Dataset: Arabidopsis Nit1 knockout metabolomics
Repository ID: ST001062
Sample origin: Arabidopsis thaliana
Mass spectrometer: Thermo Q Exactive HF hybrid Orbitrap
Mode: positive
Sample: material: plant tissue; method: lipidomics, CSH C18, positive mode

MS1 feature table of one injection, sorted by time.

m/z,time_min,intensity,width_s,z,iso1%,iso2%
292.212,0.46,4.9e5,2,-,-,-
323.258,0.46,4.8e5,2,-,-,-
260.150,0.46,4.7e5,2,-,-,-
201.112,0.46,4.5e5,1,-,-,-
381.166,0.46,3.5e6,2,1,20,-
240.082,0.46,2.4e6,2,-,-,-
353.134,0.46,2.3e6,2,-,-,-
813.259,0.46,1.5e6,2,1,43,-
198.149,0.46,1.1e6,2,-,-,-
235.181,0.46,1.1e6,2,-,-,-
264.181,0.46,1.0e6,2,-,-,-
279.063,0.46,1.0e6,2,-,-,-
138.128,0.46,7.8e5,3,-,-,-
307.079,0.46,7.4e5,2,-,-,-
201.066,0.46,6.5e5,2,-,-,-
265.104,0.46,6.2e5,2,-,-,-
308.207,0.46,5.6e5,8,-,-,-
535.143,0.46,5.4e5,2,-,-,-
615.169,0.46,5.0e5,2,-,-,-
355.064,0.47,4.5e6,2,-,-,-
247.184,0.47,1.6e6,2,-,-,-
258.134,0.47,1.5e6,2,-,-,-
200.018,0.47,1.4e6,2,-,-,-
167.107,0.47,1.2e6,3,-,-,-
144.048,0.47,1.2e6,2,-,-,-
182.027,0.47,1.1e6,2,-,-,-
289.231,0.47,1.0e6,2,-,-,-
200.128,0.47,9.0e5,2,-,-,-
244.155,0.47,8.4e5,3,-,-,-
286.165,0.47,7.7e5,2,-,-,-
561.137,0.47,7.0e5,1,-,-,-
282.147,0.47,5.9e5,2,-,-,-
185.117,0.47,4.7e5,3,-,-,-
212.165,0.48,3.5e6,2,-,-,-
230.175,0.48,3.2e6,2,1,12,-
251.185,0.48,3.2e6,2,1,12,-
212.092,0.48,2.4e6,2,-,-,-
239.128,0.48,2.1e6,2,1,10,-
205.097,0.48,1.5e6,2,-,-,-
277.084,0.48,1.0e6,2,-,-,-
